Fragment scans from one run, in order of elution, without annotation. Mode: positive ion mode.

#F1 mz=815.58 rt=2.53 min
64.0537 ... 9
215.0418 ... 1
219.9285 ... 1
623.6343 ... 1
815.5803 ... 100

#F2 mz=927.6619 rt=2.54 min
927.6614 ... 100

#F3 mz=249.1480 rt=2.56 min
119.0856 ... 1
121.0648 ... 2
133.1009 ... 1
135.0804 ... 2
143.0851 ... 1
145.1010 ... 1
147.0803 ... 1
159.0806 ... 1
161.0960 ... 4
163.1116 ... 3
165.0909 ... 1
171.1165 ... 1
173.0956 ... 1
177.1273 ... 3
185.1326 ... 5
189.0911 ... 1
203.1429 ... 25
204.1460 ... 2
213.1273 ... 1
231.1378 ... 13
232.1415 ... 1
249.1483 ... 100

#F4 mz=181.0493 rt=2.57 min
65.0392 ... 11
67.0548 ... 6
69.0341 ... 2
82.0418 ... 5
84.9600 ... 1
85.0288 ... 9
93.0339 ... 4
93.0701 ... 1
95.0496 ... 3
97.0651 ... 6
108.0208 ... 2
110.0364 ... 8
111.0446 ... 3
121.1013 ... 2
125.0598 ... 6
138.0313 ... 4
142.0261 ... 4
153.0545 ... 12
157.0106 ... 2
171.0651 ... 22
174.9850 ... 2
181.0494 ... 100

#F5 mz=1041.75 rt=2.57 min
1040.7456 ... 88
1041.7480 ... 100

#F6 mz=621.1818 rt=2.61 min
57.0341 ... 7
69.0339 ... 3
73.0290 ... 17
85.0288 ... 6
103.0393 ... 6
115.0393 ... 2
284.0671 ... 3
285.0755 ... 21
297.0756 ... 48
298.0794 ... 4
313.0694 ... 3
325.0697 ... 2
327.0861 ... 100
328.0899 ... 7
339.0864 ... 3
351.0857 ... 3
369.0965 ... 3
393.0960 ... 10
411.1069 ... 3
429.1165 ... 3
489.1387 ... 14
490.1402 ... 2

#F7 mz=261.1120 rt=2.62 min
93.0701 ... 3
131.0851 ... 7
141.0695 ... 11
157.0646 ... 5
158.0726 ... 3
159.0804 ... 10
169.0644 ... 11
170.0723 ... 6
174.0677 ... 8
175.0752 ... 4
186.0671 ... 13
187.0745 ... 4
189.0907 ... 45
190.0943 ... 2
191.1067 ... 5
201.0907 ... 100
202.0935 ... 7
215.1790 ... 6
219.1013 ... 57
220.1038 ... 3

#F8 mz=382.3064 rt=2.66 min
60.0563 ... 100
69.0703 ... 5
71.0496 ... 12
72.0562 ... 7
79.0546 ... 4
81.0703 ... 15
85.0652 ... 8
93.0702 ... 28
95.0858 ... 5
107.0857 ... 23
109.1010 ... 6
114.0914 ... 11
135.1167 ... 23
153.1270 ... 13
194.1646 ... 8
212.1755 ... 27
230.1861 ... 16
382.3059 ... 28

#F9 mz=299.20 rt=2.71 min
69.0706 ... 20
81.0705 ... 25
83.0860 ... 21
95.0862 ... 46
105.0703 ... 37
107.0860 ... 24
109.1018 ... 38
111.0809 ... 27
119.0860 ... 23
121.1018 ... 22
133.0651 ... 100
133.1017 ... 28
137.0600 ... 68
143.0859 ... 21
165.0911 ... 21
189.1650 ... 23
197.1329 ... 21
215.1077 ... 21
243.1393 ... 27
253.1953 ... 29
257.1537 ... 21
299.2016 ... 70

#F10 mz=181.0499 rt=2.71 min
65.0392 ... 11
67.0548 ... 5
69.0339 ... 2
82.0418 ... 4
84.9599 ... 2
85.0288 ... 9
93.0339 ... 4
93.0704 ... 2
95.0495 ... 3
97.0651 ... 6
107.0857 ... 2
110.0363 ... 8
111.0444 ... 4
121.1011 ... 3
125.0596 ... 6
138.0310 ... 4
142.0261 ... 5
153.0545 ... 11
157.0102 ... 2
171.0649 ... 20
174.9846 ... 3
181.0493 ... 100

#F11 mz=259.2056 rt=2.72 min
81.0704 ... 39
93.0702 ... 26
95.0860 ... 54
107.0859 ... 35
109.1016 ... 29
119.0858 ... 31
121.1015 ... 28
133.1013 ... 27
135.1170 ... 24
145.1013 ... 42
147.1169 ... 39
149.1326 ... 38
159.1169 ... 51
161.1326 ... 26
171.1170 ... 33
173.1328 ... 26
175.1481 ... 25
185.1327 ... 52
199.1482 ... 41
201.1638 ... 80
241.1953 ... 100
259.2056 ... 87

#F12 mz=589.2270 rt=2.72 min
114.0921 ... 2
114.1146 ... 1
136.1311 ... 2
151.0392 ... 3
365.4491 ... 1
381.0812 ... 6
383.0950 ... 27
383.1771 ... 2
384.0966 ... 2
589.2260 ... 100

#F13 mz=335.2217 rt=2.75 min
81.0704 ... 83
83.0859 ... 47
95.0860 ... 79
121.1014 ... 47
131.0854 ... 67
133.1012 ... 58
145.1010 ... 69
147.1166 ... 55
159.1167 ... 52
171.1163 ... 55
173.1327 ... 47
183.1169 ... 100
185.1322 ... 61
189.1271 ... 61
197.1322 ... 55
199.1480 ... 48
239.1795 ... 46
257.1899 ... 48
269.1903 ... 61
275.1999 ... 48
299.1988 ... 67
317.2112 ... 51

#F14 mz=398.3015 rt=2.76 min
60.0563 ... 11
72.0562 ... 4
73.0640 ... 2
81.0702 ... 5
93.0703 ... 3
98.0967 ... 25
107.0859 ... 2
114.0914 ... 10
123.0916 ... 4
126.1026 ... 2
140.1180 ... 100
141.1248 ... 3
151.1114 ... 2
154.1334 ... 2
228.1721 ... 3
256.2011 ... 4
278.2223 ... 16
298.2481 ... 5
322.2481 ... 5
340.2585 ... 4
366.2746 ... 3

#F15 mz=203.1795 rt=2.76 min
81.0703 ... 27
84.9602 ... 16
91.0546 ... 3
93.0699 ... 14
95.0858 ... 49
105.0701 ... 18
107.0856 ... 35
109.1013 ... 35
119.0857 ... 17
121.1013 ... 27
123.1170 ... 9
133.1009 ... 24
145.1008 ... 4
147.0802 ... 7
147.1166 ... 48
157.1006 ... 3
159.1165 ... 3
161.1323 ... 17
175.1477 ... 7
180.9836 ... 3
189.0546 ... 10
203.1792 ... 100

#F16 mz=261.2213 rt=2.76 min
55.0549 ... 27
81.0703 ... 100
93.0702 ... 39
95.0858 ... 76
97.1015 ... 94
105.0700 ... 36
107.0857 ... 42
109.1013 ... 50
119.0855 ... 36
121.1012 ... 47
133.1012 ... 35
135.1167 ... 59
147.1167 ... 84
149.1323 ... 57
159.1167 ... 41
161.1322 ... 67
173.1324 ... 38
179.1427 ... 60
187.1477 ... 33
203.1790 ... 27
243.2102 ... 69
261.2213 ... 46

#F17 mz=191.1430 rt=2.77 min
61.0111 ... 6
64.0475 ... 9
69.0340 ... 10
69.0703 ... 6
83.0494 ... 11
93.0700 ... 5
105.0700 ... 8
105.9631 ... 5
107.0857 ... 21
119.0860 ... 7
121.0645 ... 5
121.1012 ... 10
131.0855 ... 34
133.1012 ... 14
135.0802 ... 12
145.1009 ... 18
147.1163 ... 7
149.0956 ... 8
149.1321 ... 7
158.1087 ... 7
173.1323 ... 19
191.1428 ... 100

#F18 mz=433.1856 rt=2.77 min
114.0915 ... 26
166.0624 ... 53
167.0699 ... 59
175.0749 ... 22
181.0501 ... 18
181.0856 ... 100
187.0752 ... 21
191.0697 ... 12
203.0701 ... 44
203.1066 ... 10
205.0855 ... 14
206.0937 ... 52
207.1005 ... 10
219.1016 ... 27
220.0730 ... 26
233.1164 ... 39
235.0959 ... 39
247.0963 ... 28
248.1032 ... 15
279.1226 ... 32
333.1330 ... 41
334.1359 ... 16

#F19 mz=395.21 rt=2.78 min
114.0913 ... 2
137.0958 ... 2
145.1010 ... 62
146.1044 ... 3
173.0963 ... 4
187.1478 ... 100
188.1513 ... 7
197.1324 ... 7
215.1427 ... 26
233.1530 ... 5

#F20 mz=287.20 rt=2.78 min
81.0702 ... 18
93.0701 ... 11
95.0858 ... 90
105.0701 ... 13
107.0857 ... 16
109.1013 ... 25
119.0854 ... 13
121.1011 ... 17
133.1009 ... 33
135.1167 ... 12
145.1010 ... 13
147.1166 ... 38
159.1165 ... 24
161.1322 ... 15
171.1169 ... 12
173.1319 ... 13
185.1322 ... 29
199.1479 ... 40
213.1632 ... 12
241.1946 ... 100
242.1975 ... 9
287.2002 ... 46

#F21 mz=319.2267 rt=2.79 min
81.0703 ... 35
95.0858 ... 42
99.0805 ... 25
105.0702 ... 24
107.0858 ... 31
109.1012 ... 26
119.0855 ... 28
121.1013 ... 28
133.1007 ... 28
135.1166 ... 33
145.1008 ... 40
157.1010 ... 28
159.1163 ... 34
171.1163 ... 38
183.1165 ... 26
185.1320 ... 32
189.1273 ... 37
199.1482 ... 37
225.1631 ... 27
243.1742 ... 100
283.2049 ... 46
319.2256 ... 35

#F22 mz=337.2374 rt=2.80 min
69.0704 ... 7
81.0703 ... 6
95.0859 ... 28
105.0702 ... 4
107.0857 ... 4
109.1013 ... 11
111.1171 ... 12
123.1168 ... 9
133.1012 ... 4
145.1011 ... 5
151.1117 ... 37
191.1065 ... 20
205.1223 ... 8
209.1170 ... 16
225.1639 ... 7
243.1748 ... 4
265.1951 ... 5
283.2054 ... 22
301.2161 ... 15
319.2266 ... 100
320.2297 ... 10
337.2371 ... 14

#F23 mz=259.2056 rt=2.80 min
81.0703 ... 42
93.0704 ... 28
95.0858 ... 60
105.0700 ... 24
107.0857 ... 36
109.1013 ... 26
114.0915 ... 21
119.0857 ... 26
121.1011 ... 30
133.1012 ... 25
135.1168 ... 25
145.1013 ... 29
147.1166 ... 34
149.1324 ... 39
159.1166 ... 41
171.1169 ... 23
173.1323 ... 22
175.1478 ... 39
185.1323 ... 41
199.1481 ... 35
241.1950 ... 100
259.2053 ... 76

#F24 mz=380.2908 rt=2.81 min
60.0562 ... 50
69.0339 ... 19
69.0703 ... 6
71.0497 ... 14
72.0561 ... 8
81.0702 ... 33
93.0701 ... 26
95.0859 ... 6
97.0648 ... 4
107.0856 ... 29
109.0649 ... 38
109.1011 ... 11
114.0910 ... 11
123.1167 ... 22
133.1011 ... 19
135.1167 ... 18
151.1115 ... 100
153.1270 ... 11
210.1596 ... 55
228.1699 ... 6
230.1860 ... 6
380.2899 ... 42

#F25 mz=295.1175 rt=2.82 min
63.9973 ... 25
69.0340 ... 52
127.0388 ... 34
151.0385 ... 12
169.0859 ... 16
181.0854 ... 29
202.0990 ... 27
203.0700 ... 10
216.0781 ... 10
217.0858 ... 18
218.0930 ... 9
228.0781 ... 20
231.1012 ... 13
232.1091 ... 30
233.1166 ... 9
235.0961 ... 40
244.0725 ... 11
246.0875 ... 14
247.0596 ... 11
249.1107 ... 12
259.0964 ... 16
277.1067 ... 100

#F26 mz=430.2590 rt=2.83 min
52.9081 ... 1
64.0856 ... 2
64.0892 ... 6
96.0811 ... 1
114.0916 ... 4
122.0964 ... 1
124.1120 ... 15
201.0915 ... 1
253.1217 ... 1
271.1329 ... 5
287.1513 ... 2
289.1428 ... 13
290.1457 ... 1
340.1908 ... 1
358.2018 ... 2
359.2084 ... 7
391.2000 ... 1
395.7422 ... 1
412.2469 ... 1
430.2581 ... 100

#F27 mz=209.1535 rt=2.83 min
69.0340 ... 8
69.0703 ... 4
81.0340 ... 11
81.0703 ... 5
93.0703 ... 6
95.0494 ... 6
95.0858 ... 7
107.0857 ... 10
109.0649 ... 9
121.0649 ... 4
121.1012 ... 12
123.0805 ... 9
123.1169 ... 6
149.0959 ... 10
149.1326 ... 7
151.1114 ... 7
165.1272 ... 100
166.1306 ... 7
167.0699 ... 5
185.9275 ... 8
203.9380 ... 23
209.1530 ... 16

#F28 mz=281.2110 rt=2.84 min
81.0703 ... 26
85.0652 ... 31
93.0703 ... 13
95.0858 ... 17
105.0701 ... 9
107.0859 ... 12
109.1013 ... 11
119.0855 ... 27
121.1012 ... 100
131.0851 ... 9
135.1167 ... 7
137.0961 ... 10
145.1010 ... 22
147.1163 ... 7
157.1010 ... 18
171.1166 ... 22
185.1321 ... 13
187.1480 ... 9
201.1634 ... 14
203.1798 ... 8
227.1789 ... 41
245.1898 ... 26

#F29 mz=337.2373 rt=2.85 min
64.0856 ... 20
64.0893 ... 4
67.0548 ... 5
81.0702 ... 10
93.0702 ... 8
95.0859 ... 23
107.0857 ... 4
109.1014 ... 13
114.0913 ... 23
121.1017 ... 10
123.1170 ... 9
133.1012 ... 12
137.0958 ... 9
143.0858 ... 5
149.0960 ... 4
151.1118 ... 14
191.1066 ... 4
283.2055 ... 23
301.2154 ... 8
319.2266 ... 100
320.2290 ... 12
337.2380 ... 4

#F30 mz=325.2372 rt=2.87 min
81.0703 ... 83
85.0651 ... 18
93.0701 ... 23
95.0858 ... 36
105.0701 ... 25
107.0856 ... 40
109.1011 ... 26
119.0855 ... 43
121.1011 ... 47
131.0855 ... 15
133.1010 ... 30
135.1167 ... 63
137.0960 ... 21
145.1010 ... 35
147.1166 ... 100
157.1009 ... 17
159.1165 ... 26
171.1167 ... 28
229.1948 ... 26
241.1949 ... 22
253.1947 ... 23
271.2050 ... 29

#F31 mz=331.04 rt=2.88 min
114.0916 ... 2
271.0234 ... 14
283.9947 ... 2
299.0183 ... 100
300.0225 ... 9
315.0132 ... 8
316.0208 ... 51
317.0241 ... 4
331.0443 ... 55

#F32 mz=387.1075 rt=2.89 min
114.0915 ... 34
119.0495 ... 6
131.0493 ... 76
137.0598 ... 28
145.0645 ... 11
147.0437 ... 18
149.0596 ... 22
150.0675 ... 44
162.0675 ... 41
163.0389 ... 10
179.0339 ... 21
181.0489 ... 14
205.0496 ... 10
207.0286 ... 100
209.0444 ... 42
218.0210 ... 6
221.0442 ... 16
233.0443 ... 21
245.0443 ... 15
263.0545 ... 24
337.0706 ... 24
387.1051 ... 12

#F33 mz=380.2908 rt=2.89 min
60.0563 ... 19
69.0704 ... 7
72.0562 ... 61
79.0546 ... 11
81.0704 ... 13
91.0547 ... 6
93.0703 ... 52
94.0656 ... 6
95.0859 ... 11
97.0650 ... 7
105.0702 ... 7
107.0858 ... 58
109.1013 ... 14
133.1010 ... 13
135.1170 ... 11
150.1277 ... 13
192.1493 ... 8
193.1340 ... 5
210.1600 ... 28
228.1706 ... 100
229.1737 ... 5
380.2909 ... 35

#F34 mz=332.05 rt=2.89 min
253.0131 ... 3
271.0233 ... 18
272.0269 ... 5
283.9941 ... 2
299.0184 ... 100
300.0219 ... 39
300.9967 ... 2
301.0254 ... 3
316.0209 ... 56
317.0244 ... 19
332.0477 ... 21

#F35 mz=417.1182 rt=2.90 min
105.0702 ... 8
131.0491 ... 22
132.0570 ... 57
133.0652 ... 15
160.0517 ... 41
161.0235 ... 8
161.0596 ... 100
162.0645 ... 7
163.0388 ... 4
165.0546 ... 5
167.0703 ... 7
175.0753 ... 13
177.0544 ... 11
179.0340 ... 6
180.0778 ... 12
191.0700 ... 9
192.0780 ... 62
193.0819 ... 5
207.0287 ... 31
339.0858 ... 6
367.0811 ... 34
368.0840 ... 5

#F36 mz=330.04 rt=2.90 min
163.0750 ... 2
167.0701 ... 3
271.0233 ... 15
287.0186 ... 3
299.0183 ... 100
300.0257 ... 3
315.0132 ... 32
316.0209 ... 53
330.0367 ... 24

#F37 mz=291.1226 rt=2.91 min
95.0858 ... 4
129.0699 ... 4
131.0857 ... 8
143.0854 ... 4
157.0648 ... 4
159.0804 ... 19
161.0959 ... 9
170.0725 ... 18
171.0806 ... 11
187.0752 ... 24
189.0911 ... 13
198.0674 ... 9
199.0748 ... 9
204.0783 ... 11
216.0782 ... 26
217.0845 ... 5
219.1007 ... 5
221.1171 ... 7
231.1013 ... 65
249.1119 ... 100
250.1150 ... 9
291.1230 ... 32

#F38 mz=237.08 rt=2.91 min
55.9351 ... 12
148.0519 ... 7
163.0385 ... 6
166.0623 ... 6
169.9328 ... 5
176.0467 ... 51
177.0530 ... 5
178.0624 ... 28
181.0857 ... 8
183.9121 ... 16
191.0338 ... 36
193.0494 ... 39
194.0571 ... 6
201.9227 ... 7
204.0416 ... 47
207.0287 ... 45
208.0234 ... 6
209.0802 ... 9
213.9226 ... 17
221.0447 ... 10
222.0522 ... 100
223.0568 ... 8

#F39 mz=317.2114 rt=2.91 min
81.0703 ... 16
95.0860 ... 17
105.0702 ... 12
107.0859 ... 19
109.1016 ... 20
119.0856 ... 14
121.1011 ... 20
131.0859 ... 12
133.1011 ... 14
145.1011 ... 19
149.0961 ... 40
157.1009 ... 21
159.1168 ... 13
197.1328 ... 23
215.1427 ... 17
239.1792 ... 12
253.1942 ... 24
257.1900 ... 37
271.2047 ... 27
281.1897 ... 30
299.2005 ... 53
317.2111 ... 100

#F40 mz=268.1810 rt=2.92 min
64.0478 ... 3
74.0970 ... 100
75.1004 ... 3
175.1230 ... 12
195.0918 ... 47
196.0953 ... 4
268.1808 ... 14

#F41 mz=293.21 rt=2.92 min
93.0702 ... 22
95.0859 ... 21
107.0858 ... 31
109.1015 ... 43
119.0856 ... 15
121.1014 ... 20
123.0806 ... 32
133.1013 ... 14
135.0805 ... 100
135.1168 ... 29
147.0802 ... 13
147.1168 ... 15
149.0965 ... 11
159.1166 ... 16
161.0961 ... 71
173.1322 ... 15
175.1114 ... 14
177.1271 ... 11
201.1278 ... 17
215.1793 ... 15
257.1905 ... 23
293.2115 ... 13

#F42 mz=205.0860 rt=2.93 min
103.0543 ... 2
115.0544 ... 10
117.0700 ... 43
118.0735 ... 2
145.0647 ... 100
146.0680 ... 6
155.0603 ... 18
161.0595 ... 7
173.0596 ... 55
174.0631 ... 3
190.0622 ... 13
205.0858 ... 7

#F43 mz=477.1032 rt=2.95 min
313.0340 ... 13
314.0413 ... 12
330.0367 ... 20
331.0405 ... 2
345.0603 ... 100
346.0637 ... 12

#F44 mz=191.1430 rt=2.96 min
69.0340 ... 25
69.0704 ... 10
81.0704 ... 16
91.0546 ... 24
95.0859 ... 14
105.0702 ... 12
107.0492 ... 10
107.0858 ... 43
109.1014 ... 37
121.1012 ... 34
131.0854 ... 28
133.1012 ... 93
135.0805 ... 28
135.1168 ... 11
137.0958 ... 12
145.1012 ... 11
147.1165 ... 14
149.0963 ... 11
149.1323 ... 30
163.1476 ... 10
173.1324 ... 60
191.1428 ... 100

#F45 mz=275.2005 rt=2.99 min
81.0704 ... 51
93.0702 ... 36
95.0858 ... 45
97.1015 ... 23
105.0698 ... 28
107.0858 ... 44
109.1013 ... 25
119.0857 ... 25
121.1013 ... 62
133.1011 ... 51
135.1166 ... 58
145.1010 ... 25
147.1165 ... 38
149.1324 ... 42
159.1166 ... 35
173.1322 ... 48
201.1635 ... 18
219.1378 ... 30
229.1947 ... 100
239.1789 ... 19
257.1897 ... 35
275.2000 ... 53

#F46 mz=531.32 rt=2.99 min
124.1121 ... 17
257.1531 ... 7
398.2686 ... 100
399.2720 ... 54
400.2740 ... 4
531.3148 ... 3

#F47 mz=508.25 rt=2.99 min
114.0915 ... 7
131.0490 ... 83
131.0856 ... 3
132.0523 ... 4
137.0600 ... 4
161.0596 ... 38
161.0959 ... 13
163.0751 ... 50
175.0756 ... 7
179.0708 ... 4
181.0855 ... 54
189.0907 ... 100
190.0941 ... 5
191.0697 ... 15
192.0782 ... 16
193.0858 ... 23
194.0936 ... 28
195.1015 ... 15
206.0934 ... 36
224.1041 ... 8
261.1110 ... 4
329.1386 ... 10

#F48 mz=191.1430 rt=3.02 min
69.0340 ... 35
69.0703 ... 9
81.0703 ... 12
93.0702 ... 8
95.0858 ... 10
107.0856 ... 39
109.1012 ... 17
119.0856 ... 9
121.1011 ... 29
131.0854 ... 19
133.1010 ... 100
135.0804 ... 12
135.1163 ... 11
137.0958 ... 11
145.1009 ... 13
147.1166 ... 10
149.0959 ... 11
149.1322 ... 23
158.1087 ... 13
163.1479 ... 10
173.1322 ... 65
191.1427 ... 86

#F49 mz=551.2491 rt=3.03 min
63.0608 ... 2
81.0341 ... 4
121.1010 ... 3
133.1010 ... 26
137.0958 ... 24
138.1768 ... 2
155.0693 ... 3
181.0491 ... 100
182.0539 ... 4
191.1432 ... 10
199.0599 ... 2
223.8479 ... 2
333.0855 ... 2
551.2428 ... 19

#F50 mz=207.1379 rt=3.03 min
69.0341 ... 33
71.0496 ... 32
81.0703 ... 22
97.0649 ... 15
99.0443 ... 17
105.0701 ... 20
107.0856 ... 25
109.0650 ... 21
115.9643 ... 17
119.0856 ... 21
121.0647 ... 43
121.1012 ... 14
123.0805 ... 23
133.0650 ... 27
137.0958 ... 36
147.1164 ... 29
149.0958 ... 100
161.1324 ... 14
163.1115 ... 91
184.9689 ... 40
189.1274 ... 24
207.1371 ... 38

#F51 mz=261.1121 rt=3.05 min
55.9349 ... 8
81.0702 ... 9
95.0859 ... 10
97.1014 ... 9
105.0699 ... 6
131.0855 ... 7
141.0693 ... 11
147.1166 ... 11
149.1321 ... 7
159.0800 ... 13
161.1319 ... 7
169.0645 ... 7
174.0671 ... 9
175.0754 ... 11
186.0672 ... 15
189.0908 ... 45
201.0908 ... 100
202.0958 ... 9
215.1789 ... 7
217.0853 ... 7
219.1012 ... 58
243.2104 ... 9

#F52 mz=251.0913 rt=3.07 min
95.0856 ... 2
107.0855 ... 2
129.0700 ... 6
145.0651 ... 5
146.0359 ... 3
153.0542 ... 11
157.0650 ... 5
159.0807 ... 5
161.0592 ... 4
163.0387 ... 9
173.0595 ... 49
174.0630 ... 4
175.0756 ... 4
177.0544 ... 18
178.0622 ... 35
187.0749 ... 20
195.0652 ... 5
205.0857 ... 100
206.0890 ... 8
219.0648 ... 10
233.0806 ... 3
251.0909 ... 10

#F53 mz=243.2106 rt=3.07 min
81.0702 ... 21
93.0702 ... 10
95.0858 ... 28
105.0700 ... 18
107.0857 ... 18
109.1012 ... 14
119.0856 ... 20
121.1011 ... 14
131.0856 ... 8
133.1010 ... 21
135.1169 ... 16
145.1011 ... 15
147.1165 ... 30
149.1323 ... 15
159.1165 ... 18
161.1322 ... 25
163.1481 ... 12
173.1322 ... 27
187.1478 ... 31
201.1632 ... 15
215.1787 ... 10
243.2104 ... 100

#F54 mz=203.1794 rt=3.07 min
67.0548 ... 6
69.0703 ... 4
79.0546 ... 4
81.0703 ... 28
84.9600 ... 6
91.0545 ... 3
93.0701 ... 16
95.0858 ... 44
105.0700 ... 12
107.0857 ... 32
109.1013 ... 32
119.0854 ... 10
121.1011 ... 26
123.1168 ... 13
133.1010 ... 20
135.1169 ... 5
145.1008 ... 3
147.1166 ... 42
148.1199 ... 3
161.1322 ... 15
175.1479 ... 7
203.1791 ... 100

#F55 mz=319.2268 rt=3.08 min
81.0703 ... 55
93.0702 ... 60
95.0858 ... 100
105.0700 ... 37
107.0857 ... 55
109.1013 ... 52
119.0855 ... 42
121.1014 ... 40
131.0854 ... 47
133.1010 ... 61
137.0960 ... 56
145.1010 ... 75
147.1167 ... 45
159.1167 ... 66
173.1324 ... 39
185.1328 ... 46
187.1478 ... 99
199.1477 ... 44
241.1956 ... 36
283.2059 ... 66
301.2160 ... 66
319.2260 ... 53

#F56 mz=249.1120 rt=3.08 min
129.0699 ... 25
131.0854 ... 36
143.0853 ... 9
144.0567 ... 8
145.0647 ... 8
157.0647 ... 17
159.0803 ... 73
161.0596 ... 11
161.0960 ... 25
170.0724 ... 8
171.0802 ... 19
173.0596 ... 9
175.0751 ... 8
187.0752 ... 59
189.0908 ... 32
199.0751 ... 9
204.0779 ... 35
216.0782 ... 13
218.0929 ... 7
221.1164 ... 8
231.1014 ... 25
249.1118 ... 100

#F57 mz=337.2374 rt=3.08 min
69.0704 ... 44
81.0703 ... 63
93.0700 ... 31
95.0858 ... 81
107.0857 ... 31
109.1011 ... 43
119.0856 ... 30
121.1013 ... 45
123.1171 ... 39
131.0857 ... 35
133.1012 ... 35
137.0956 ... 31
145.1010 ... 47
147.1167 ... 30
149.0961 ... 37
159.1165 ... 38
173.1322 ... 30
191.1060 ... 44
209.1171 ... 63
283.2051 ... 60
301.2169 ... 51
319.2264 ... 100

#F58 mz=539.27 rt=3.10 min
105.0701 ... 7
133.0647 ... 12
150.0674 ... 2
161.0596 ... 42
162.0629 ... 6
165.0910 ... 5
178.0624 ... 3
181.0857 ... 3
192.0780 ... 4
193.0858 ... 100
194.0893 ... 20
209.0805 ... 3

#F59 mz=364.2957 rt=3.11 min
60.0563 ... 100
67.0548 ... 3
69.0704 ... 5
72.0562 ... 10
79.0547 ... 7
81.0703 ... 15
91.0546 ... 3
93.0702 ... 49
95.0858 ... 8
97.0650 ... 6
107.0857 ... 36
109.1013 ... 8
135.1167 ... 24
194.1651 ... 37
195.1695 ... 3
212.1756 ... 18
346.2849 ... 10
364.2954 ... 15

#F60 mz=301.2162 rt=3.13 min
81.0703 ... 19
93.0702 ... 14
95.0857 ... 16
105.0702 ... 15
107.0858 ... 24
119.0854 ... 16
131.0855 ... 16
133.1017 ... 14
137.0960 ... 100
143.0852 ... 12
145.1010 ... 16
157.1008 ... 15
159.1167 ... 18
177.1271 ... 15
185.1326 ... 18
199.1481 ... 33
203.1428 ... 14
217.1579 ... 12
227.1430 ... 13
243.1744 ... 25
283.2054 ... 56
301.2159 ... 90

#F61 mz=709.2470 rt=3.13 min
159.0415 ... 49
160.0466 ... 2
176.0447 ... 2
189.0529 ... 2
190.0232 ... 2
203.0321 ... 2
220.0341 ... 14
221.0414 ... 2
289.8496 ... 2
335.0747 ... 2
351.1205 ... 18
352.1248 ... 2
365.0841 ... 23
366.1432 ... 13
367.1510 ... 18
379.2445 ... 3
381.1320 ... 3
397.1640 ... 12
502.1422 ... 2
693.2172 ... 3
694.2186 ... 3
709.2462 ... 100

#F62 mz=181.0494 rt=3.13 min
65.0392 ... 13
67.0548 ... 6
69.0341 ... 2
79.0548 ... 2
82.0418 ... 4
85.0288 ... 10
93.0339 ... 5
95.0495 ... 3
97.0651 ... 6
108.0206 ... 2
110.0365 ... 8
111.0444 ... 4
121.1014 ... 3
125.0598 ... 6
138.0309 ... 4
142.0260 ... 4
145.1013 ... 2
153.0545 ... 12
163.1114 ... 3
171.0650 ... 22
174.9849 ... 2
181.0493 ... 100

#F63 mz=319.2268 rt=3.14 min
81.0703 ... 27
93.0701 ... 27
95.0858 ... 42
97.0650 ... 25
105.0702 ... 27
107.0857 ... 37
109.1014 ... 35
119.0858 ... 29
131.0856 ... 34
133.1012 ... 26
145.1010 ... 57
159.1167 ... 50
185.1319 ... 26
187.1479 ... 100
199.1480 ... 46
225.1640 ... 27
243.1741 ... 57
259.2062 ... 31
261.1843 ... 24
283.2051 ... 31
301.2159 ... 93
319.2261 ... 48

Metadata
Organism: Euphorbiaceae
Instrument: Q-Exactive Plus
Study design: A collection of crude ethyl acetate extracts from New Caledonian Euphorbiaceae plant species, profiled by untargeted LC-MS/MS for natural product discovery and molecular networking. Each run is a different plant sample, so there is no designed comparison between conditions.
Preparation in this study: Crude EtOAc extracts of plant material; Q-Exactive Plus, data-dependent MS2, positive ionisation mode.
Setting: New Caledonia
Extract: ethyl acetate
Method: Q-Exactive Plus, ddMS2, positive mode
Material: plant crude extract
Data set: New Caledonian Euphorbiaceae part1
